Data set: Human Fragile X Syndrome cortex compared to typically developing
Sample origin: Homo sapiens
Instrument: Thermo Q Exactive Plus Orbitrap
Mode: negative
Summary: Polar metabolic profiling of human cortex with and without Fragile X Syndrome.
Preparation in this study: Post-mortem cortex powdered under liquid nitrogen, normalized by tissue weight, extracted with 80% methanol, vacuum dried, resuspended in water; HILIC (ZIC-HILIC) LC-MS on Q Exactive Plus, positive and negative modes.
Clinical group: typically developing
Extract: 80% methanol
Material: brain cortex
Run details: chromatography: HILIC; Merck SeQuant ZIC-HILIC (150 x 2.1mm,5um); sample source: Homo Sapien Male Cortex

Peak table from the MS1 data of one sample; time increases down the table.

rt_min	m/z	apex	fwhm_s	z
1.81	206.162	1.1e5	35	-
1.81	880.463	9.9e4	6	2
1.81	91.029	9.7e4	7	-
1.81	329.190	9.1e4	10	-
1.81	500.279	8.3e4	24	-
1.81	464.315	8.2e4	26	-
1.81	243.196	7.6e4	16	-
1.81	270.117	7.5e4	9	-
1.81	197.154	7.0e4	10	-
1.81	327.218	6.8e4	24	-
1.81	247.630	6.8e4	13	-
1.81	205.123	6.1e4	9	-
1.81	351.184	6.0e4	13	-
1.81	390.232	5.8e4	19	-
1.81	270.208	5.4e4	19	-
1.81	543.258	5.3e4	19	-
1.81	311.654	4.4e4	6	-
1.81	343.158	4.1e4	14	-
1.81	274.112	3.9e4	10	-
1.81	452.279	1.6e5	23	-
1.81	496.268	1.4e5	17	-
1.81	265.075	1.4e5	7	-
1.81	256.101	8.6e4	9	-
1.81	255.124	8.4e4	23	-
1.81	494.325	5.7e4	23	-
1.81	374.237	5.3e4	16	1
1.81	263.129	4.8e4	12	-
1.81	297.170	3.9e4	22	-
1.83	188.111	2.2e5	9	-
1.83	169.122	2.0e5	13	-
1.83	236.078	2.0e5	9	-
1.83	187.133	1.9e5	10	-
1.83	741.040	1.4e5	10	3
1.83	287.223	1.1e5	15	1
1.83	145.051	9.8e4	7	-
1.83	81.338	9.5e4	9	-
1.83	227.165	9.5e4	12	-
1.83	81.301	8.9e4	9	-
1.83	82.028	8.5e4	16	-
1.83	81.375	6.8e4	6	-
1.83	773.940	5.6e4	7	-
1.83	267.160	4.2e4	10	-
1.83	381.204	3.9e4	23	-
1.83	435.252	2.5e5	25	-
1.83	240.064	6.3e4	13	-
1.83	554.310	6.0e4	19	-
1.83	367.213	5.9e4	17	-
1.83	407.220	4.4e4	14	-
1.83	367.143	3.9e4	10	-
1.85	213.149	3.3e5	12	1
1.85	165.040	2.8e5	14	-
1.85	410.239	1.3e5	24	-
1.85	267.091	1.1e5	10	-
1.85	229.144	1.1e5	19	-
1.85	153.091	9.8e4	20	-
1.85	583.291	9.5e4	27	-
1.85	283.155	8.5e4	17	-
1.85	125.096	7.1e4	22	-
1.85	406.148	6.1e4	10	-
1.85	375.203	5.3e4	17	-
1.85	287.187	5.0e4	17	-
1.85	299.186	4.2e4	23	-
1.86	379.198	6.3e4	14	-
1.86	258.117	5.5e4	10	-
1.86	528.294	4.0e4	17	-
1.86	437.240	3.7e4	10	-
1.88	227.038	2.5e5	7	-
1.88	155.107	1.7e5	13	-
1.88	215.165	1.4e5	19	-
1.88	220.048	8.3e4	10	-
1.88	197.118	6.1e4	19	-
1.88	73.028	5.8e4	12	-
1.88	333.156	5.7e4	20	-
1.88	149.009	5.6e4	9	-
1.88	167.107	5.6e4	10	-
1.88	331.177	5.2e4	22	-
1.88	229.181	4.4e4	10	-
1.88	296.044	3.7e4	14	-
1.88	288.255	3.7e4	7	-
1.88	363.203	3.6e4	12	-
1.88	273.135	1.4e5	11	-
1.88	353.234	6.6e4	13	-
1.88	256.192	5.1e4	7	-
1.90	241.108	2.8e5	13	-
1.90	317.161	1.3e5	17	1
1.90	241.144	1.1e5	16	-
1.90	221.081	1.0e5	8	-
1.90	97.065	1.0e5	19	-
1.90	202.090	1.0e5	7	-
1.90	87.007	9.5e4	20	-
1.90	271.119	8.0e4	16	-
1.90	193.086	6.6e4	10	-
1.90	80.964	6.3e4	16	-
1.90	121.065	4.7e4	6	-
1.90	179.071	4.4e4	10	-
1.91	285.134	6.6e4	24	-
1.91	328.213	5.6e4	10	-
1.93	113.060	2.3e5	17	-
1.93	99.044	2.2e5	17	-
1.93	141.091	2.0e5	12	-
1.93	177.091	1.5e5	14	-
1.93	137.060	1.2e5	13	-
1.93	185.081	1.1e5	35	-
1.93	225.113	1.1e5	20	-
1.93	95.049	7.9e4	14	-
1.93	111.044	7.2e4	20	-
1.93	195.102	6.5e4	12	-
1.93	151.075	6.4e4	14	-
1.93	375.185	5.4e4	12	-
1.93	269.049	5.0e4	10	-
1.93	238.108	4.6e4	22	-
1.93	109.028	4.3e4	9	-
1.93	164.115	4.0e4	10	-
1.93	227.129	2.6e5	14	-
1.93	224.061	1.4e5	9	2
1.93	301.159	7.7e4	7	-
1.95	139.075	1.2e5	13	-
1.95	211.097	1.1e5	14	-
1.95	180.045	8.2e4	7	-
1.95	113.054	7.5e4	22	-
1.95	259.155	6.7e4	12	-
1.95	153.055	5.2e4	12	-
1.95	259.119	1.0e5	12	-
1.95	303.138	8.7e4	7	-
1.95	343.131	4.4e4	9	-
1.97	201.149	2.4e5	7	-
1.97	277.156	1.7e5	7	1
1.97	213.040	1.1e5	10	-
1.97	526.671	4.1e4	13	-
1.97	246.133	4.1e4	7	-
1.97	400.180	4.0e4	12	-
1.97	256.078	3.8e4	10	-
1.97	448.307	3.7e4	10	-
1.98	305.114	2.0e5	6	1
1.98	329.176	3.7e4	10	-
2.00	213.022	3.5e5	7	-
2.00	199.133	2.3e5	13	-
2.00	79.781	1.9e5	4	-
2.00	185.117	1.5e5	17	-
2.00	134.046	1.3e5	14	-
2.00	201.113	1.2e5	16	-
2.00	107.049	1.1e5	16	-
2.00	169.086	7.5e4	16	-
2.00	234.696	6.5e4	10	-
2.00	95.979	6.5e4	17	-
2.00	515.681	6.1e4	16	2
2.00	352.549	6.0e4	9	-
2.00	265.039	5.2e4	9	-
2.00	327.652	4.7e4	9	-
2.00	279.054	4.0e4	6	-
2.00	346.106	3.9e4	10	-
2.00	525.665	1.4e5	9	2
2.00	358.170	1.1e5	7	1
2.00	246.075	6.2e4	4	-
2.00	576.352	6.0e4	12	-
2.00	525.161	5.8e4	10	-
2.00	331.192	3.9e4	16	-
2.02	431.229	3.6e5	6	1
2.02	632.048	3.5e5	3	2
2.02	159.102	3.5e5	7	-
2.02	713.691	2.7e5	4	3
2.02	245.129	2.7e5	7	-
2.02	735.708	2.6e5	4	3
2.02	243.171	2.4e5	7	-
2.02	745.052	2.3e5	6	3
2.02	300.158	2.3e5	6	2
2.02	515.271	2.3e5	6	1
2.02	631.797	2.1e5	4	1
2.02	215.110	2.1e5	6	-
2.02	243.124	1.6e5	10	-
2.02	723.696	1.5e5	7	-
2.02	343.213	1.3e5	7	1
2.02	195.097	1.3e5	6	-
2.02	514.285	1.2e5	6	1
2.02	378.242	1.2e5	10	-
2.02	245.139	1.2e5	9	-
2.02	257.139	1.2e5	7	-
2.02	501.666	1.2e5	7	2
2.02	514.673	1.1e5	11	2
2.02	154.086	1.1e5	12	-
2.02	78.958	1.0e5	7	-
2.02	625.290	9.8e4	3	-
2.02	315.023	9.6e4	8	-
2.02	213.113	9.2e4	10	-
2.02	559.297	9.2e4	9	-
2.02	229.108	8.6e4	6	-
2.02	406.273	8.5e4	14	-
2.02	246.081	7.9e4	5	-
2.02	301.121	7.0e4	9	-
2.02	149.060	6.7e4	19	-
2.02	329.161	6.4e4	19	-
2.02	385.223	6.4e4	9	-
2.02	550.284	5.6e4	7	3
2.02	183.004	5.6e4	6	-
2.02	283.119	5.4e4	4	-
2.02	301.129	5.1e4	9	-
2.02	322.779	4.8e4	6	-
2.02	271.155	4.7e4	20	-
2.02	275.150	4.7e4	14	-
2.02	269.103	4.2e4	7	-
2.03	614.286	3.2e5	4	2
2.03	229.155	3.2e5	6	1
2.03	290.088	2.9e5	4	-
2.03	632.299	2.8e5	3	-
2.03	228.160	2.2e5	6	-
2.03	602.328	2.1e5	6	1
2.03	618.051	2.0e5	3	2
2.03	263.140	1.2e5	5	-
2.03	625.039	1.2e5	3	2
2.03	628.553	9.9e4	3	-
2.03	325.201	9.8e4	6	-
2.03	261.128	9.6e4	4	-
2.03	581.185	8.9e4	9	1
2.03	256.155	7.4e4	4	-
2.03	369.229	6.9e4	17	-
2.03	258.171	5.4e4	7	-
2.03	329.197	5.3e4	6	-
2.03	257.103	5.0e4	13	-
2.03	345.156	4.4e4	10	-
2.03	538.520	4.2e4	3	-
2.03	345.228	4.2e4	19	-
2.03	321.095	4.0e4	6	-
2.05	273.128	3.8e5	4	1
2.05	157.086	2.9e5	7	-
2.05	829.398	2.7e5	4	-
2.05	214.144	2.5e5	4	-
2.05	206.033	1.9e5	6	-
2.05	647.318	1.7e5	4	3
2.05	617.799	1.7e5	3	2
2.05	315.181	1.7e5	6	1
2.05	406.181	1.6e5	4	-
2.05	587.308	1.5e5	6	-
2.05	216.124	1.4e5	7	-
2.05	464.301	1.4e5	5	1
2.05	133.065	1.4e5	14	-
2.05	145.086	1.3e5	6	-
2.05	315.145	1.2e5	7	-
2.05	183.102	1.1e5	13	-
2.05	301.166	1.1e5	6	-
2.05	199.097	1.1e5	14	-
2.05	243.135	1.1e5	3	-
2.05	215.092	1.1e5	6	-
2.05	287.150	1.0e5	6	-
2.05	218.046	9.9e4	6	-
2.05	189.112	9.2e4	4	-
2.05	417.213	9.1e4	6	-
2.05	538.268	8.6e4	4	-
2.05	971.479	8.5e4	6	-
2.05	127.075	8.2e4	20	-
2.05	330.203	8.0e4	6	-
2.05	143.070	7.3e4	124	-
2.05	250.109	7.2e4	7	-
2.05	628.303	6.6e4	5	-
2.05	215.128	6.4e4	14	-
2.05	330.175	6.3e4	4	-
2.05	558.010	6.3e4	3	2
2.05	267.160	6.2e4	3	-
2.05	316.159	5.3e4	6	-
2.05	289.130	5.1e4	19	-
2.05	638.308	5.0e4	4	-
2.05	271.192	4.8e4	7	-
2.05	344.537	4.6e4	27	-
2.05	314.107	4.6e4	5	-
2.05	227.092	4.1e4	10	-
2.05	300.193	4.0e4	7	-
2.05	327.145	3.8e4	12	-
2.05	525.271	3.7e4	4	-
2.05	347.171	3.6e4	17	-
2.05	523.241	3.1e5	4	1
2.05	309.102	2.2e5	5	-
2.05	302.143	1.7e5	5	-
2.05	484.278	1.6e5	6	-
2.05	479.302	1.5e5	6	-
2.05	314.143	1.4e5	4	-
2.05	261.134	1.2e5	4	-
2.05	227.140	9.5e4	6	-
2.05	589.272	8.0e4	4	-
2.05	293.151	7.9e4	7	-
2.05	243.160	7.6e4	6	-
2.05	257.176	7.4e4	6	-
2.05	264.124	6.5e4	4	-
2.05	247.112	6.3e4	11	-
2.05	555.315	6.0e4	7	-
2.05	303.146	5.9e4	6	-
2.05	359.111	5.7e4	4	-
2.05	255.160	5.6e4	7	-
2.05	465.286	5.4e4	6	-
2.05	234.080	5.2e4	3	-
2.05	403.198	4.8e4	6	-
2.05	295.122	4.2e4	4	-
2.05	552.748	4.1e4	6	-
2.05	389.182	4.0e4	9	-
2.05	530.184	4.0e4	4	-
2.05	373.187	3.8e4	23	-
2.05	673.331	3.7e4	6	-
2.07	529.251	1.5e5	6	1
2.07	339.078	1.4e5	6	-
2.07	295.140	1.1e5	6	-
2.07	518.244	1.0e5	6	-
2.07	460.176	7.2e4	6	-
2.07	224.165	6.6e4	4	-
2.07	573.276	4.7e4	4	-
2.07	541.266	4.2e4	7	-
2.07	485.224	2.1e5	6	1
2.07	570.169	5.5e4	8	2
2.07	245.103	3.9e4	29	-
2.09	891.642	4.1e4	13	-
2.10	277.123	5.3e4	21	-
2.12	118.903	3.7e5	19	-
2.12	518.299	7.4e4	26	1
2.12	172.097	4.5e4	26	-
2.12	441.198	1.3e5	12	1
2.14	120.900	1.4e5	17	-
2.14	184.097	7.8e4	20	-
2.14	241.119	5.6e4	15	-
2.14	138.055	4.7e4	12	-
2.17	76.969	3.6e5	10	-
2.17	116.906	3.4e5	19	-
2.17	112.984	3.4e5	20	-
2.17	121.028	2.7e5	71	-
2.17	182.988	2.5e5	19	-
2.17	182.045	1.6e5	17	-
2.17	91.029	1.0e5	10	-
2.17	94.992	4.0e4	22	-
2.17	924.487	3.7e4	6	-
2.19	199.025	3.7e4	23	-
2.22	229.941	1.0e5	10	-
2.24	203.092	5.2e4	48	-
2.24	255.228	4.2e4	9	-
2.26	200.010	5.8e4	20	-
2.31	213.963	3.3e5	13	1
2.31	175.062	3.6e4	19	-
2.34	727.706	4.0e4	13	-
2.36	134.006	1.9e5	23	-
2.38	196.010	9.3e4	16	-
2.38	172.991	6.2e4	14	-
2.38	135.044	5.7e4	30	-
2.41	180.033	8.0e4	20	-
2.41	189.131	5.1e4	182	-
2.41	137.023	3.9e4	12	-
2.46	132.056	2.5e5	39	-
2.46	91.029	1.6e5	6	-
2.46	138.019	1.1e5	19	-
2.46	164.034	4.6e4	19	-
2.46	108.044	3.8e4	22	-
2.48	148.043	1.0e5	14	-
2.48	151.039	4.0e4	38	-
2.48	211.061	3.7e4	12	-
2.50	107.036	9.0e4	13	-
2.53	153.991	5.3e4	120	-
2.53	263.104	5.2e4	66	-
2.55	131.070	1.5e5	55	-
2.55	135.944	5.5e4	53	-
2.55	74.989	3.8e4	66	-
2.58	145.051	3.3e5	7	-
2.58	120.056	2.5e5	7	-
2.58	101.060	2.5e5	19	-
2.58	148.051	2.1e5	6	-
2.58	105.045	1.9e5	7	-
2.58	131.035	1.9e5	6	-
2.58	136.051	1.8e5	13	-
2.58	122.035	1.5e5	6	-
2.58	133.051	1.5e5	13	-
2.58	82.040	1.2e5	7	-
2.58	186.078	1.1e5	12	-
2.58	110.035	9.5e4	16	-
2.58	144.056	9.4e4	6	-
2.58	172.062	8.2e4	7	-
2.58	198.078	7.9e4	6	-
2.58	149.046	7.5e4	6	-
2.58	213.089	7.1e4	4	-
2.58	160.051	6.7e4	6	-
2.58	210.078	5.4e4	7	-
2.58	133.040	5.3e4	6	-
2.58	146.035	4.9e4	6	-
2.58	732.366	4.7e4	26	-
2.58	133.059	4.1e4	6	-
2.58	96.008	4.1e4	32	-
2.58	190.073	4.1e4	6	-
2.58	116.024	4.0e4	10	-
2.58	165.077	3.7e4	12	-
2.58	228.089	3.7e4	3	-
2.63	181.991	4.7e4	16	-
2.63	204.124	3.8e4	33	-
2.72	88.039	2.2e5	36	-
2.77	121.040	2.6e5	10	-
2.79	148.043	1.1e5	23	-
2.82	727.706	5.1e4	23	-
2.84	727.037	7.2e4	17	-
2.87	136.996	4.4e4	114	-
2.91	101.059	3.0e5	30	-
2.91	98.948	7.4e4	12	-
2.94	91.029	2.3e5	6	-
2.94	276.001	9.0e4	14	-
2.96	120.056	2.3e5	22	-
2.96	90.008	2.2e5	45	-
2.96	136.050	1.4e5	17	-
2.96	118.040	1.4e5	13	-
2.96	177.077	7.6e4	19	-
2.96	210.078	5.1e4	14	-
